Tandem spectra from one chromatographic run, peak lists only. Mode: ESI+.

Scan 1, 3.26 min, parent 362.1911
136.989 133
155.096 165
166.092 182
197.114 235
199.126 162
209.008 153
211.095 174
250.082 148
261.136 203
284.185 136
303.167 206
329.173 168
360.168 281
362.188 999

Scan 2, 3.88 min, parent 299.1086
132.104 116
133.084 156
135.118 110
145.124 91
189.168 110
220.212 95
230.994 93
239.083 150
239.238 177
258.244 118
260.892 99
261.136 107
297.176 120
299.110 999

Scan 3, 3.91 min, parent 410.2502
105.118 336
195.126 298
237.084 425
308.105 358
311.187 313
320.949 418
345.120 320
368.272 410
403.725 298
407.224 410
408.199 358
408.277 336
408.711 425
410.256 999

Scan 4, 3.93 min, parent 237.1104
136.117 360
147.117 320
153.068 352
177.005 352
178.002 408
178.212 400
197.081 352
199.176 376
206.083 424
210.201 440
221.223 336
231.088 344
235.131 424
237.111 999

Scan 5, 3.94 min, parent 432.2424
128.014 255
183.124 220
215.176 215
217.131 245
248.850 235
259.111 230
293.209 230
307.162 205
355.190 225
371.135 220
391.132 245
397.241 245
430.217 260
432.240 999

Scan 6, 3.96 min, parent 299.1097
83.979 65
133.099 68
151.146 81
216.823 71
239.238 77
243.072 62
257.244 69
267.214 74
271.080 69
276.104 63
278.909 63
283.197 65
297.158 78
299.113 999

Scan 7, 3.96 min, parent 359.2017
74.932 127
110.978 183
151.046 121
171.038 172
245.134 155
269.088 117
288.929 117
299.185 138
320.158 131
329.155 158
341.175 148
341.208 162
342.220 145
359.203 999

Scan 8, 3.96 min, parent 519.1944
156.080 180
205.150 158
265.133 126
266.139 147
269.095 162
294.197 126
299.112 158
321.998 151
435.176 137
451.485 158
504.258 158
507.481 162
516.302 162
519.196 999

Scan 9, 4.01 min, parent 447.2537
105.074 266
123.039 229
125.092 196
165.090 201
213.105 210
234.066 210
263.205 210
287.156 210
289.058 205
291.196 541
295.184 191
389.280 205
413.218 210
447.257 999

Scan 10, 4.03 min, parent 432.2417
103.075 248
121.036 327
150.128 285
155.106 297
173.116 309
204.106 260
251.157 279
287.305 315
311.229 478
359.190 272
373.005 285
387.218 297
414.233 309
432.239 999

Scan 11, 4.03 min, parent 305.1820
122.033 336
156.112 295
157.188 475
207.885 279
209.074 287
225.151 311
245.109 270
245.150 999
245.898 336
275.206 418
289.187 303
289.217 344
300.208 352
303.150 295

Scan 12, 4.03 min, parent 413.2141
119.085 260
173.079 280
187.107 240
203.174 346
237.136 253
240.007 260
246.189 246
354.718 253
366.278 326
371.707 226
388.904 353
393.257 266
411.222 393
413.213 999

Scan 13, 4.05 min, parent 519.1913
158.095 217
201.117 276
227.937 235
249.202 241
295.167 253
315.184 229
383.062 241
387.190 223
406.762 306
422.020 235
449.449 229
505.268 341
517.270 323
519.197 999

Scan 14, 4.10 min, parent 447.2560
111.045 140
125.052 162
126.067 181
136.089 206
139.047 258
155.071 313
156.067 159
165.016 144
251.166 203
389.205 159
433.203 166
433.230 203
444.891 210
447.256 999

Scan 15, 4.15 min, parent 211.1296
97.100 330
121.102 428
141.091 500
175.149 259
179.141 446
191.141 170
197.159 339
209.109 250
209.184 294
211.133 999

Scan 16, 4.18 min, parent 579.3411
111.041 943
161.057 796
173.082 925
214.094 777
215.123 943
216.097 888
217.982 814
248.907 999
321.145 814
345.179 888
445.268 888
449.284 888
449.765 777
555.626 851

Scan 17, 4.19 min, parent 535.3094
106.991 135
141.049 124
183.132 135
185.084 127
210.117 143
269.098 124
343.038 124
382.041 156
399.000 143
447.148 127
494.243 124
515.208 172
532.371 140
535.305 999

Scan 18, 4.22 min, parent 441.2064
145.898 94
157.088 104
206.206 132
249.101 112
253.072 97
326.971 86
333.281 66
335.096 102
420.516 94
421.198 89
439.037 76
439.226 94
439.258 84
441.209 999

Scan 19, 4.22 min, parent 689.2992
143.058 149
212.095 179
288.145 134
365.109 127
456.191 157
473.198 119
525.241 127
560.196 149
592.193 186
625.954 134
644.307 138
671.907 216
687.327 160
689.295 999

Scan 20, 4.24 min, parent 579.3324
95.089 149
185.017 130
210.123 152
213.101 164
227.097 183
406.951 143
429.115 186
477.268 140
522.298 140
554.947 152
563.872 133
577.324 133
577.365 158
579.330 999

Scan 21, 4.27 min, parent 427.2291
210.103 49
219.097 92
241.140 61
297.188 48
357.155 64
362.702 67
380.239 75
395.232 49
408.209 52
412.312 58
425.206 60
425.253 98
425.322 48
427.228 999

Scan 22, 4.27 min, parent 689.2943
128.120 199
258.752 223
325.131 251
356.110 180
404.886 213
436.984 251
455.199 208
492.691 185
530.724 232
624.884 180
679.409 204
685.398 227
687.286 180
689.295 999

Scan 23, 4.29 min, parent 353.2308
143.015 75
163.109 80
175.112 99
195.102 99
233.767 82
242.809 102
249.859 104
251.091 73
259.107 73
277.216 141
289.119 99
333.241 73
351.166 93
353.232 999

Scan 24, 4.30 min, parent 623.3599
83.940 288
135.083 304
181.045 233
194.922 244
263.141 282
335.038 223
355.235 239
370.131 255
387.191 364
433.173 244
477.759 266
621.808 266
621.823 261
623.357 999

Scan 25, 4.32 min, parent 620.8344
136.077 817
172.122 999
249.142 872
253.069 945
286.091 727
325.170 927
348.177 709
388.338 745
427.199 836
455.741 872
524.693 927
616.573 817
617.972 872
620.840 890

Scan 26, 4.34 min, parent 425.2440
147.080 434
218.117 521
219.097 405
223.131 463
249.296 507
293.187 478
295.201 463
308.828 550
351.140 492
410.270 478
422.212 753
423.188 652
423.276 622
425.239 999

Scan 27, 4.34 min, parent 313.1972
84.888 258
116.065 395
128.147 314
130.078 322
135.004 322
153.076 427
155.101 604
240.970 370
249.211 330
253.249 306
255.233 266
291.108 387
311.175 298
313.202 999

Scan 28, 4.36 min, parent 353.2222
156.953 301
187.115 236
217.089 258
235.948 193
241.140 193
250.129 183
276.219 188
296.896 204
336.219 215
338.698 252
350.196 210
351.180 269
351.211 650
353.223 999

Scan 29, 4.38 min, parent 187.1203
95.085 132
97.988 172
123.081 165
125.986 157
127.094 187
132.995 124
143.957 183
145.101 165
163.117 124
167.034 124
176.079 194
181.128 121
185.079 187
187.121 999

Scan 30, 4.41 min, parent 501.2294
159.098 92
183.075 95
195.135 95
196.129 139
226.940 100
285.152 141
335.242 102
375.248 90
490.868 129
494.814 146
498.357 95
499.161 109
499.234 156
501.225 999

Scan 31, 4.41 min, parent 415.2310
114.052 176
173.050 176
175.112 185
183.099 212
187.082 217
245.140 176
294.224 176
300.184 208
310.874 199
396.182 176
397.221 176
399.274 181
413.173 185
415.232 999

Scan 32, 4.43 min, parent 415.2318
103.057 138
227.131 301
238.108 159
261.100 156
262.111 149
293.194 138
329.043 156
337.158 145
355.258 187
367.119 142
397.222 187
399.276 135
413.266 221
415.232 999

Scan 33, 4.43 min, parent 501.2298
120.105 53
135.002 56
239.132 64
261.104 54
270.248 56
379.734 54
380.273 64
453.313 60
457.327 61
461.242 54
499.191 98
499.233 104
499.271 107
501.228 999

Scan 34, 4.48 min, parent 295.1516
123.041 287
123.081 244
135.058 207
179.138 213
231.028 234
235.053 186
235.172 197
239.234 170
248.172 175
259.171 213
288.185 282
293.135 255
293.201 244
295.151 999

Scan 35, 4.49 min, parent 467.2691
121.038 424
176.987 272
181.021 272
237.099 295
269.137 288
283.086 348
290.922 265
321.259 333
354.167 310
378.781 303
418.881 431
433.247 272
465.192 280
467.275 999

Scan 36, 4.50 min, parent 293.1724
105.071 235
123.056 362
133.067 230
181.080 241
182.053 316
183.097 471
207.795 276
227.123 230
233.983 253
235.133 373
274.215 241
277.220 230
291.193 459
293.174 999

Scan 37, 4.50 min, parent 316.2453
143.098 217
163.901 292
165.093 251
167.148 360
179.069 217
189.113 258
210.022 211
246.220 197
257.243 245
270.213 313
297.201 265
299.233 279
314.227 360
316.246 999

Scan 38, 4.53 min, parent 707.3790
129.070 428
379.265 380
410.887 428
459.151 420
481.272 349
542.337 341
577.326 468
659.874 357
679.315 396
682.712 428
704.268 476
704.392 999
704.876 563
705.288 349

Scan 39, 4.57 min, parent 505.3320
191.139 80
199.109 72
229.083 69
230.097 94
245.134 94
267.159 86
278.152 82
290.162 90
365.029 78
389.233 78
459.163 69
461.803 72
483.208 114
505.333 999

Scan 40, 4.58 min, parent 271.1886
109.101 122
121.102 98
135.078 135
181.010 100
185.098 135
189.163 130
190.221 127
227.129 100
229.213 103
233.120 116
242.276 106
251.185 177
253.195 111
271.188 999

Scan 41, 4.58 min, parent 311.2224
95.106 431
97.118 439
125.097 344
250.177 336
263.208 310
268.266 301
271.254 276
273.145 310
289.169 482
291.185 353
293.211 319
295.150 301
309.173 999
309.214 310

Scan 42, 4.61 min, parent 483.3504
117.090 999
129.913 354
161.090 472
233.177 354
235.206 409
256.226 500
261.146 472
270.949 363
325.834 554
347.197 463
363.202 372
480.307 381
481.285 409
483.351 572

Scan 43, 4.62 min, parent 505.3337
112.954 143
221.144 159
235.139 136
239.163 123
268.192 120
270.242 114
321.152 120
323.253 120
345.080 149
463.061 114
502.186 130
503.606 211
503.767 143
505.331 999

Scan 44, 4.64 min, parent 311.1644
91.051 199
105.071 216
156.110 203
167.104 190
248.238 292
261.212 203
270.115 203
273.198 178
278.253 453
293.214 203
302.163 190
303.181 237
309.201 267
311.165 999

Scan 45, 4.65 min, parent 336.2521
93.073 999
121.038 884
146.986 557
219.094 864
221.084 519
223.943 519
225.136 692
239.185 500
257.227 596
317.677 481
317.702 404
318.195 653
319.225 596
333.728 615

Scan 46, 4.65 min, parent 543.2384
177.984 385
273.320 431
301.164 376
406.971 385
411.896 431
461.268 449
489.485 376
505.255 477
507.493 431
510.022 467
520.521 385
521.291 522
526.628 458
543.245 999

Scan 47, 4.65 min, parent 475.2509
160.003 565
166.100 414
173.071 484
219.091 373
250.181 999
251.173 484
293.150 363
308.923 484
349.955 363
361.164 363
438.220 414
472.938 636
473.245 424
473.401 444

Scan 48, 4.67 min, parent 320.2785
88.868 431
121.128 410
183.029 338
223.083 338
225.740 259
259.114 309
274.216 288
284.251 467
284.276 345
299.123 295
302.265 518
303.216 309
303.268 345
320.280 999

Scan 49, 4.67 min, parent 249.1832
104.895 538
123.937 288
135.055 864
161.105 999
233.117 269

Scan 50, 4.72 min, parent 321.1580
121.038 339
121.102 446
145.052 314
165.085 339
171.123 454
176.138 305
206.158 371
217.104 487
229.162 405
234.078 380
255.226 305
259.210 322
289.735 388
319.191 999

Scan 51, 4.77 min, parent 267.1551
123.977 433
153.058 443
157.975 462
227.204 443
233.956 273
241.765 292
244.160 443
263.848 236
265.101 405
265.143 301
265.172 311
267.159 999

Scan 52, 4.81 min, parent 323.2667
105.069 38
149.132 39
175.127 42
209.140 41
213.125 39
249.199 56
251.125 42
262.214 625
263.216 108
277.140 40
298.913 41
306.252 46
321.162 43
323.267 999

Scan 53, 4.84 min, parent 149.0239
94.045 153
105.946 114
121.022 146
121.029 90
121.034 114
123.968 156
128.948 170
149.021 999

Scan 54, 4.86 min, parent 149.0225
93.029 283
102.055 202
113.963 294
118.133 162
123.964 248
130.003 185
131.004 243
149.025 999

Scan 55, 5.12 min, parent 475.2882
145.026 146
292.166 115
302.225 121
345.187 154
410.250 118
416.762 121
418.246 115
439.266 118
444.291 126
457.276 118
458.260 112
473.304 112
473.743 182
475.286 999

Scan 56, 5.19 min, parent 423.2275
75.971 45
113.057 45
133.087 51
171.141 73
181.120 47
209.126 44
269.069 45
276.121 52
306.162 44
333.201 40
334.222 40
407.280 40
421.260 71
423.228 999

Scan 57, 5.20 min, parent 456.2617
144.925 350
170.900 371
171.136 935
208.097 478
315.181 628
337.187 357
347.173 999
381.719 400
409.198 371
423.228 699
425.245 657
431.203 371
453.229 357
456.264 771

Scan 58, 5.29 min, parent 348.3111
200.990 201
226.752 191
227.244 251
236.135 241
239.123 186
267.176 216
279.129 231
303.258 306
313.290 236
320.910 201
331.304 191
332.188 201
333.199 211
348.311 999

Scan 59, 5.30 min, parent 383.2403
95.050 193
167.076 181
233.177 169
284.172 156
295.194 132
312.163 173
330.699 156
341.124 189
360.654 234
367.264 193
368.251 132
381.259 506
381.292 317
383.241 999

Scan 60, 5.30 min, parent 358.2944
129.054 204
132.054 298
209.806 249
227.202 186
287.169 226
294.268 218
297.202 186
300.161 249
310.001 186
311.295 200
323.199 178
353.175 209
356.280 298
358.295 999

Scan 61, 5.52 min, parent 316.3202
107.088 52
146.947 54
162.081 69
182.139 48
188.922 51
230.190 63
239.201 52
253.892 67
277.219 80
278.214 49
280.153 62
301.221 124
314.322 54
316.320 999

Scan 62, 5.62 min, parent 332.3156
105.034 177
106.049 215
121.102 228
122.081 185
144.985 185
173.014 164
234.191 177
294.241 233
296.300 211
297.294 185
314.300 366
329.184 211
330.298 370
332.316 999

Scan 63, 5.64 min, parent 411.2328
179.978 261
219.127 238
219.920 244
283.887 267
316.132 227
323.045 221
359.261 244
369.071 199
371.020 307
371.165 272
394.244 233
396.396 204
406.786 238
411.236 999

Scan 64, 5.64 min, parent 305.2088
93.953 160
137.094 157
190.776 130
229.216 204
239.055 104
239.930 110
249.164 130
267.179 157
270.200 157
285.216 130
289.186 140
295.359 164
303.240 170
305.212 999

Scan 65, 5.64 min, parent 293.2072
131.088 368
177.127 394
179.063 464
184.922 438
229.231 272
233.196 333
253.214 359
269.974 105
273.185 254
275.193 377
277.220 359
291.149 430
291.197 999
293.203 683

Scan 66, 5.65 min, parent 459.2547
146.030 78
164.036 78
199.167 175
224.092 76
236.953 91
267.120 88
285.166 78
287.159 88
298.273 79
373.189 75
417.190 83
448.500 81
450.196 102
459.256 999

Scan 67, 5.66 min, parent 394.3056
110.073 394
139.056 180
156.079 268
207.053 135
233.120 117
293.112 117
311.128 129
311.714 117
325.145 171
335.224 141
339.197 114
355.303 120
391.230 120
394.305 999

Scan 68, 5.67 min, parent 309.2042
87.075 401
135.048 476
142.937 392
149.095 588
155.064 448
239.169 420
257.233 383
277.177 504
289.207 364
295.256 383
306.214 430
307.138 401
307.228 430
309.206 999

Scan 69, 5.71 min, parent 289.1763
100.088 86
108.960 46
153.174 203
186.012 132
193.123 143
207.045 111
215.106 114
271.205 150
287.160 89
287.196 207
289.179 999

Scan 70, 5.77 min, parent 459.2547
100.048 53
177.114 45
199.168 65
200.105 39
200.174 41
239.152 39
243.194 45
287.139 46
371.154 43
373.128 48
414.324 40
456.256 41
457.387 42
459.257 999

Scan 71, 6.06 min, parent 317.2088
105.032 425
111.041 354
151.073 378
188.843 307
233.229 322
261.213 315
273.189 417
280.074 417
280.276 346
299.198 999
300.215 519
315.192 551
315.250 378
317.209 669

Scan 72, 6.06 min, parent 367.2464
205.156 117
216.185 120
226.093 165
243.197 120
269.850 162
301.216 153
307.211 117
329.206 169
329.238 126
347.253 132
350.306 123
351.263 117
364.311 132
367.249 999

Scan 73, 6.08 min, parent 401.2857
103.974 65
194.830 57
217.809 72
240.251 65
262.241 61
357.140 58
357.234 64
358.158 91
368.135 64
386.270 58
398.949 78
399.175 88
399.366 61
401.287 999

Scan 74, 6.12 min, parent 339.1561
106.058 187
146.964 175
199.137 195
216.003 235
231.212 195
279.231 183
281.281 166
284.860 215
298.971 203
299.013 207
299.163 999
311.186 211
337.267 211
339.156 569

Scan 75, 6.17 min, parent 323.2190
163.158 46
212.136 47
212.812 47
212.980 40
217.140 43
227.169 39
247.205 42
271.316 47
281.165 41
285.290 40
289.159 58
313.121 45
321.234 122
323.219 999

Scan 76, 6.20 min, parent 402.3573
151.095 148
239.238 151
277.147 69
283.263 532
284.269 116
289.149 106
301.154 69
320.281 93
347.127 77
349.050 64
399.180 106
400.179 417
400.341 106
402.359 999

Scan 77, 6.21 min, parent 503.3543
142.936 181
192.824 215
222.163 222
227.207 219
241.162 173
258.109 189
313.208 189
331.220 234
372.243 200
443.200 264
473.271 189
483.750 234
501.298 396
503.353 999

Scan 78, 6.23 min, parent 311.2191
91.054 85
185.138 58
193.886 60
233.196 106
236.774 114
245.145 53
269.242 58
288.310 80
295.222 56
309.128 99
309.161 60
309.185 80
309.241 71
311.218 999

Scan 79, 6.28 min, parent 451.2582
173.082 64
176.040 65
227.197 64
241.127 99
253.116 65
256.047 74
339.152 156
369.698 74
397.256 69
426.886 71
440.264 86
443.229 69
449.264 64
451.257 999

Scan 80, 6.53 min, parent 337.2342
97.135 48
135.118 38
206.204 43
229.774 37
241.114 38
243.048 40
261.323 60
262.795 50
281.184 46
283.183 39
309.052 38
322.316 43
334.718 38
337.235 999

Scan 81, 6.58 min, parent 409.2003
111.041 120
122.063 125
128.075 143
130.044 122
214.246 107
273.145 122
339.035 120
341.848 161
358.227 130
358.747 135
371.151 112
406.180 112
407.234 115
409.203 999

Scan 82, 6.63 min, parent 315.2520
78.018 398
85.954 462
105.028 527
117.858 634
149.069 419
205.197 935
206.198 451
207.205 580
223.209 999
243.150 451
281.698 462
295.191 419
296.334 419
297.251 849

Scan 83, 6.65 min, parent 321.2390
91.053 39
142.076 37
203.137 37
265.250 37
271.100 52
303.230 45
304.231 47
306.273 43
307.993 54
311.232 50
319.158 40
319.223 338
319.265 51
321.239 999

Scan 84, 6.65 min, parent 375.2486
143.087 67
158.065 79
250.070 69
261.175 72
281.147 76
289.136 75
295.150 58
306.068 67
306.820 76
315.216 91
341.212 60
373.225 72
373.270 97
375.249 999

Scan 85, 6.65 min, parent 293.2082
123.117 150
130.099 158
132.996 165
137.101 138
149.134 142
153.098 150
228.262 223
229.177 142
231.203 188
231.224 184
233.233 169
263.787 135
291.197 154
293.205 999

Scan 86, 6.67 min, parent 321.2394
173.126 26
179.143 33
181.149 26
218.235 34
225.223 26
230.082 27
263.786 31
283.186 31
291.193 34
299.088 32
306.946 26
315.813 29
319.222 368
321.241 999

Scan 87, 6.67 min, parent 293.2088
114.061 158
126.915 161
133.096 186
151.109 186
161.143 147
162.185 175
191.136 104
208.059 122
221.194 147
246.148 129
257.224 132
277.223 190
283.153 158
293.209 999

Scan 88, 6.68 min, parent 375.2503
169.125 137
170.164 133
231.088 150
240.180 133
249.151 113
254.178 116
281.184 150
283.314 205
333.146 181
334.106 140
337.180 195
372.278 171
373.270 120
375.250 999

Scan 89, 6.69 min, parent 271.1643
154.134 59
171.017 70
192.136 67
192.180 57
203.065 77
210.191 56
213.175 71
226.236 104
231.088 65
244.231 80
260.898 62
269.029 57
269.144 59
271.164 999

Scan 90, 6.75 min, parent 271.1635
98.095 60
156.189 105
184.124 57
192.183 86
210.193 124
212.212 131
225.184 145
229.216 98
233.208 98
237.774 74
243.197 119
269.213 117
271.164 999

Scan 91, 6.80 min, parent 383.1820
113.094 46
118.008 49
130.051 38
239.243 38
254.163 47
271.169 38
289.146 33
310.163 43
315.184 38
336.165 37
344.223 43
381.252 39
381.354 45
383.184 999

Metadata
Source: Homo sapiens
MS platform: maXis
Study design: Skin swab samples were collected from 17 facial spots of one volunteer every day for 10 days to map the skin surface chemistry over time. Beauty products used by the subject were also analysed to relate skin molecules to product exposure.
Preparation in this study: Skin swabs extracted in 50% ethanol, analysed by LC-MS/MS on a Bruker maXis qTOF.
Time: day 6
Material: facial skin swab
Title: 3D molecular analysis of skin surface Time Course -man-Face. MS/MS Data
